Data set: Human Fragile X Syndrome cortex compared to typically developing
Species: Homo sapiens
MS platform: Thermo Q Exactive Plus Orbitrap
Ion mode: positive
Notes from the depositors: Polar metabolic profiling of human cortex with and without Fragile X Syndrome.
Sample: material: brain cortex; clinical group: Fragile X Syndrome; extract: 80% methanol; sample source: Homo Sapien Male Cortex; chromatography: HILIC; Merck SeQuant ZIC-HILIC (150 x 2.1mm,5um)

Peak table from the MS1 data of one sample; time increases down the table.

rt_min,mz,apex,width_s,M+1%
3.51,211.200,6.0e4,33,-
3.51,220.133,5.0e4,19,-
3.51,294.206,3.9e4,12,-
3.51,178.115,3.9e4,10,-
3.51,85.051,3.9e4,10,-
3.53,276.196,4.1e5,148,-
3.53,134.081,2.2e5,26,-
3.53,212.084,1.0e5,54,-
3.56,106.087,1.6e5,26,-
3.56,148.060,6.8e4,32,-
3.56,152.065,5.5e4,32,-
3.56,116.053,4.5e4,23,-
3.58,257.149,4.8e4,6,-
3.61,154.123,7.2e4,62,-
3.61,276.134,4.6e4,22,-
3.63,112.051,3.6e5,32,-
3.63,286.103,2.3e5,25,-
3.63,303.145,1.5e5,54,-
3.63,193.095,4.9e4,26,-
3.63,95.050,4.5e4,15,-
3.63,212.038,4.1e4,23,-
3.65,119.086,5.6e5,26,-
3.65,253.118,3.9e5,58,-
3.65,279.134,6.3e4,49,-
3.68,154.061,5.3e5,29,7
3.68,286.176,9.8e4,85,-
3.68,200.038,9.8e4,31,-
3.68,261.121,6.0e4,65,-
3.68,130.123,5.6e4,29,-
3.68,212.081,5.0e4,26,-
3.70,558.560,4.8e5,6,40
3.70,530.529,3.2e5,7,-
3.70,278.038,2.4e5,9,-
3.70,168.069,2.3e5,10,-
3.70,103.956,2.2e5,6,-
3.70,216.157,2.2e5,13,-
3.70,137.107,2.0e5,12,-
3.70,292.300,1.7e5,10,-
3.70,131.064,1.3e5,9,-
3.70,576.570,1.3e5,9,-
3.70,444.404,1.2e5,17,-
3.70,105.954,9.9e4,12,-
3.70,121.040,9.3e4,29,-
3.70,373.321,8.7e4,138,-
3.70,290.074,8.6e4,10,-
3.70,229.170,7.5e4,13,-
3.70,109.076,7.4e4,45,-
3.70,378.149,6.9e4,26,-
3.70,244.189,5.2e4,10,-
3.70,324.217,4.7e4,33,-
3.70,137.071,4.5e4,12,-
3.70,206.117,4.3e4,12,-
3.70,706.537,3.6e4,13,-
3.73,152.071,4.9e5,22,10
3.73,172.112,3.3e5,10,-
3.73,134.060,1.5e5,25,-
3.73,399.127,5.4e4,25,-
3.73,143.082,5.0e4,44,-
3.73,114.062,3.4e4,6,-
3.75,108.081,5.1e4,13,-
3.75,314.269,3.4e4,10,-
3.78,377.145,3.2e5,33,-
3.78,180.088,2.3e5,35,-
3.78,240.102,1.6e5,28,-
3.78,227.102,1.1e5,59,-
3.80,312.130,3.8e5,29,-
3.80,230.248,1.9e5,57,-
3.80,206.085,1.4e5,49,-
3.80,283.104,1.4e5,20,-
3.80,246.185,1.1e5,38,-
3.80,316.186,9.5e4,83,-
3.80,520.313,8.9e4,65,-
3.80,316.284,7.2e4,130,-
3.80,254.121,5.6e4,42,-
3.80,171.185,4.2e4,23,-
3.80,106.065,3.9e4,15,-
3.80,206.067,3.3e4,6,-
3.80,85.051,3.3e4,9,-
3.82,146.027,2.0e5,35,-
3.82,230.158,1.7e5,81,-
3.82,241.093,7.4e4,17,-
3.82,290.171,7.3e4,62,-
3.82,156.077,6.1e4,65,-
3.82,215.094,5.9e4,75,-
3.82,199.169,5.7e4,31,-
3.82,166.097,4.8e4,15,-
3.85,294.145,1.7e5,45,-
3.85,217.064,1.1e5,45,-
3.85,124.039,8.5e4,32,-
3.85,118.123,8.5e4,30,-
3.85,234.185,5.4e4,43,-
3.87,103.956,2.8e5,14,-
3.87,167.082,7.5e4,55,-
3.87,122.060,6.9e4,29,-
3.87,255.131,5.1e4,38,-
3.87,246.134,3.7e4,9,-
3.90,221.095,1.4e5,57,-
3.90,194.048,6.3e4,29,-
3.92,428.275,7.8e4,113,-
3.92,275.100,4.8e4,15,-
3.92,306.145,4.6e4,35,-
3.92,155.107,3.4e4,16,-
3.94,134.027,6.2e5,6,-
3.94,92.037,5.4e5,297,-
3.94,159.113,2.9e5,141,-
3.94,235.075,2.1e5,46,-
3.97,183.186,3.9e5,6,-
3.97,242.113,2.9e5,61,-
3.97,188.037,2.6e5,30,-
3.97,129.048,1.8e5,10,-
3.97,435.167,1.8e5,7,-
3.97,213.138,1.5e5,25,-
3.97,229.170,1.2e5,20,-
3.97,209.107,1.1e5,16,-
3.97,357.213,8.3e4,81,-
3.97,247.144,8.3e4,25,-
3.97,180.113,7.9e4,61,-
3.97,268.118,7.3e4,16,-
3.97,244.189,6.4e4,12,-
3.97,178.130,6.3e4,13,-
3.97,188.107,5.7e4,42,-
3.97,180.138,4.8e4,13,-
3.97,409.271,4.6e4,13,-
3.97,343.295,4.2e4,9,-
3.97,153.091,4.0e4,10,-
3.99,254.102,1.8e5,38,-
3.99,224.103,8.4e4,55,-
3.99,188.092,8.3e4,43,-
3.99,286.958,7.5e4,98,-
3.99,172.043,5.0e4,13,-
3.99,226.180,4.8e4,25,-
3.99,101.116,4.7e4,57,-
3.99,105.074,4.3e4,23,-
4.02,209.102,1.4e5,32,-
4.02,136.076,1.1e5,28,-
4.02,145.133,6.7e4,81,-
4.02,118.091,6.0e4,22,-
4.02,191.085,5.6e4,30,-
4.02,183.102,5.0e4,61,-
4.02,185.128,4.8e4,25,-
4.02,242.175,4.7e4,26,-
4.02,186.222,4.2e4,9,-
4.04,423.260,1.1e5,32,-
4.04,98.072,8.5e4,42,-
4.04,212.087,8.3e4,7,-
4.04,213.123,5.9e4,70,-
4.04,343.197,5.1e4,46,-
4.04,151.087,5.1e4,22,-
4.04,217.107,4.7e4,32,-
4.04,166.123,4.6e4,20,-
4.04,186.185,4.3e4,7,-
4.04,302.111,4.2e4,14,-
4.07,91.055,4.4e5,58,-
4.07,284.197,1.9e5,100,-
4.07,280.129,1.5e5,39,-
4.07,479.192,1.3e5,30,-
4.07,323.106,1.2e5,64,-
4.07,222.116,6.4e4,28,-
4.07,182.081,4.5e4,12,-
4.07,576.570,4.5e4,14,-
4.07,170.093,3.9e4,6,-
4.09,100.112,5.8e5,59,-
4.09,74.072,3.5e5,10,-
4.09,73.077,1.7e5,17,-
4.09,87.100,7.8e4,67,-
4.09,178.115,7.3e4,29,-
4.09,245.165,6.1e4,19,-
4.09,169.061,5.4e4,17,-
4.09,176.128,5.0e4,12,-
4.09,220.097,4.4e4,17,-
4.09,280.263,4.2e4,22,-
4.11,372.077,9.0e4,23,-
4.11,162.076,7.4e4,38,-
4.11,208.097,7.3e4,39,-
4.11,105.070,5.0e4,12,-
4.11,182.009,5.0e4,19,-
4.11,257.149,4.6e4,17,-
4.11,294.100,3.7e4,12,-
4.14,236.091,3.8e5,29,17
4.14,269.101,2.1e5,27,-
4.14,124.076,1.4e5,35,-
4.14,165.139,7.3e4,39,-
4.14,934.510,5.2e4,7,-
4.14,339.264,3.9e4,9,-
4.16,72.081,5.5e5,62,-
4.16,220.109,3.3e5,38,-
4.16,289.121,1.6e5,49,-
4.16,220.083,1.2e5,14,-
4.16,276.180,9.4e4,78,-
4.16,196.133,7.4e4,58,-
4.16,320.181,7.2e4,56,-
4.16,286.139,5.3e4,27,-
4.16,136.086,4.5e4,13,-
4.16,195.088,4.1e4,10,-
4.16,314.269,3.8e4,14,-
4.16,154.123,3.3e4,7,-
4.19,246.114,3.9e5,38,-
4.19,296.135,1.1e5,16,-
4.19,276.126,7.5e4,52,-
4.19,193.095,6.1e4,23,-
4.19,461.210,5.8e4,19,-
4.19,919.491,5.5e4,9,-
4.19,278.248,4.4e4,12,-
4.21,178.053,5.6e5,36,-
4.21,222.122,4.6e5,39,-
4.21,273.059,2.3e5,19,-
4.21,169.097,1.8e5,27,-
4.21,261.164,1.6e5,35,-
4.21,241.116,1.5e5,32,-
4.21,132.089,1.0e5,109,-
4.21,243.134,1.0e5,38,-
4.21,158.027,8.3e4,20,-
4.21,126.066,5.6e4,17,-
4.21,311.179,5.2e4,27,-
4.21,420.331,4.9e4,27,-
4.23,289.033,9.8e4,20,-
4.23,188.129,7.4e4,22,-
4.23,149.020,4.0e4,12,-
4.26,324.091,2.5e5,39,-
4.26,81.045,2.1e5,19,-
4.26,221.116,2.1e5,37,-
4.26,128.071,1.9e5,88,-
4.26,229.064,1.8e5,23,-
4.26,252.081,1.5e5,16,-
4.26,85.077,1.2e5,39,-
4.26,114.037,1.1e5,22,-
4.26,187.108,1.1e5,27,-
4.26,301.139,1.0e5,22,-
4.26,128.954,9.4e4,91,-
4.26,102.038,9.1e4,20,-
4.26,217.118,8.5e4,46,-
4.26,213.030,7.9e4,14,-
4.26,111.056,7.9e4,71,-
4.26,100.022,6.3e4,56,-
4.26,105.111,5.9e4,29,-
4.26,173.128,5.3e4,39,-
4.26,262.118,5.0e4,9,-
4.26,219.174,5.0e4,20,-
4.26,251.070,4.9e4,19,-
4.26,179.120,4.9e4,29,-
4.26,79.022,4.6e4,27,-
4.26,122.071,4.6e4,61,-
4.28,90.055,6.5e5,22,-
4.28,119.090,3.8e5,158,-
4.28,205.086,1.3e5,168,-
4.28,99.056,1.3e5,16,-
4.28,185.100,1.2e5,32,-
4.28,280.162,1.1e5,51,-
4.28,201.123,1.0e5,42,-
4.28,289.187,7.5e4,29,-
4.28,180.102,6.8e4,80,-
4.28,286.237,6.4e4,32,-
4.28,663.452,5.8e4,17,-
4.28,82.066,5.2e4,10,-
4.28,132.011,4.9e4,9,-
4.28,170.117,4.8e4,7,-
4.31,148.043,6.1e5,27,-
4.31,96.081,4.8e5,58,-
4.31,214.144,1.3e5,35,-
4.31,258.109,1.1e5,27,-
4.31,116.034,8.8e4,38,-
4.31,251.106,8.5e4,36,-
4.31,141.091,8.3e4,84,-
4.31,371.167,8.0e4,13,-
4.31,312.191,7.6e4,39,-
4.31,215.103,6.6e4,42,-
4.33,136.048,1.7e5,7,-
4.33,139.050,1.6e5,27,-
4.33,370.172,1.2e5,19,-
4.33,233.113,7.9e4,27,-
4.33,235.080,7.6e4,45,-
4.33,120.066,5.9e4,46,-
4.33,151.087,4.2e4,12,-
4.35,114.091,6.0e5,12,-
4.35,215.139,5.1e5,35,-
4.35,114.061,4.2e5,12,-
4.35,364.136,1.8e5,12,-
4.35,223.107,1.5e5,17,-
4.35,136.056,1.2e5,9,-
4.35,242.150,1.2e5,17,-
4.35,305.124,1.1e5,35,-
4.35,126.055,8.1e4,81,-
4.35,124.112,7.8e4,20,-
4.35,284.961,7.3e4,93,-
4.35,172.146,7.1e4,39,-
4.35,762.594,6.3e4,12,-
4.35,193.122,5.8e4,13,-
4.35,447.214,4.8e4,14,-
4.35,135.027,4.7e4,16,-
4.35,198.185,4.5e4,10,-
4.38,91.055,6.2e5,40,9
4.38,172.112,4.5e5,6,-
4.38,159.100,4.4e5,6,-
4.38,220.129,3.8e5,38,-
4.38,258.074,3.7e5,30,-
4.38,137.107,3.5e5,9,-
4.38,243.185,3.5e5,9,-
4.38,160.043,3.2e5,42,-
4.38,168.069,3.2e5,7,-
4.38,287.117,2.7e5,22,-
4.38,217.015,2.4e5,7,-
4.38,559.564,2.0e5,7,-
4.38,200.143,1.9e5,4,-
4.38,238.107,1.8e5,45,-
4.38,220.103,1.7e5,33,-
4.38,247.111,1.6e5,25,-
4.38,174.112,1.4e5,27,-
4.38,245.118,1.2e5,39,-
4.38,172.169,1.2e5,12,-
4.38,417.376,1.2e5,58,-
4.38,112.087,1.0e5,48,-
4.38,174.022,9.7e4,32,-
4.38,122.024,7.8e4,6,-
4.38,98.024,5.4e4,10,-
4.40,119.086,5.6e5,40,-
4.40,137.059,4.5e5,16,-
4.40,119.035,1.5e5,16,-
4.40,282.142,1.4e5,35,-
4.40,119.049,1.0e5,49,-
4.40,369.149,1.0e5,36,-
4.40,89.071,8.3e4,100,-
4.40,144.102,7.2e4,22,-
4.40,154.050,6.0e4,10,-
4.43,90.055,6.5e5,37,-
4.43,203.111,2.4e5,38,-
4.43,140.011,8.3e4,55,-
4.43,216.142,7.2e4,22,-
4.43,293.074,6.9e4,19,-
4.45,172.060,8.7e4,29,-
4.45,220.086,8.5e4,23,-
4.45,223.125,7.2e4,32,-
4.45,191.164,5.5e4,19,-
4.47,142.061,9.9e4,14,-
4.47,272.160,9.3e4,19,-
4.47,264.082,7.3e4,35,-
4.47,213.106,7.2e4,46,-
4.47,113.060,6.7e4,14,-
4.50,172.112,6.0e5,6,-
4.50,100.112,5.8e5,42,-
4.50,114.128,4.7e5,9,-
4.50,137.107,2.4e5,6,-
4.50,198.128,2.2e5,17,-
4.50,114.043,1.7e5,14,-
4.50,232.169,1.1e5,46,-
4.50,129.139,1.1e5,24,-
4.50,107.071,9.8e4,52,-
4.50,323.095,6.8e4,33,-
4.50,334.180,6.8e4,20,-
4.52,114.027,2.4e5,9,-
4.55,355.158,9.9e4,10,-
4.57,114.060,4.1e5,6,-
4.57,113.035,1.4e5,6,-
4.57,82.014,8.0e4,12,-
4.57,231.170,5.1e4,14,-
4.59,333.176,4.1e5,24,-
4.59,115.087,2.7e5,14,-
4.59,115.072,2.7e5,7,-
4.59,210.134,1.8e5,17,-
4.59,114.045,1.7e5,19,-
4.59,300.779,9.4e4,33,-
4.59,366.152,8.1e4,17,-
4.62,152.022,1.8e5,22,-
4.62,167.093,8.1e4,12,-
4.64,249.107,2.1e5,10,-
4.64,91.029,1.1e5,46,-
4.64,383.217,5.8e4,7,-
4.69,228.122,3.6e5,17,-
4.69,183.149,9.2e4,60,-
4.69,119.049,7.9e4,11,-
4.71,86.072,4.1e5,22,-
4.71,157.170,2.6e5,10,-
4.71,280.162,1.2e5,41,-
4.71,279.101,9.9e4,164,-
4.71,87.064,7.0e4,14,-
4.71,126.055,6.7e4,16,-
4.74,325.154,5.2e5,29,-
4.74,114.080,4.4e5,19,-
4.74,171.100,1.3e5,63,-
4.74,96.045,9.5e4,23,-
4.74,178.035,9.2e4,42,-
4.76,158.118,1.7e5,27,-
4.76,192.087,1.3e5,23,-
4.76,114.084,1.2e5,19,-
4.76,107.071,8.9e4,26,-
4.76,159.157,6.6e4,12,-
4.76,284.295,5.6e4,12,-
4.79,210.087,1.4e5,34,-
4.79,120.090,1.3e5,13,-
4.79,193.095,1.1e5,10,-
4.79,373.321,1.1e5,22,-
4.79,77.039,1.0e5,14,-
4.79,132.089,9.7e4,13,-
4.79,244.063,7.9e4,16,-
4.79,156.102,6.8e4,14,-
4.81,107.049,5.1e5,19,-
4.81,104.107,4.2e5,7,-
4.81,210.050,3.8e5,22,-
4.81,114.107,2.5e5,12,-
4.81,734.567,1.2e5,23,-
4.81,147.065,1.1e5,42,-
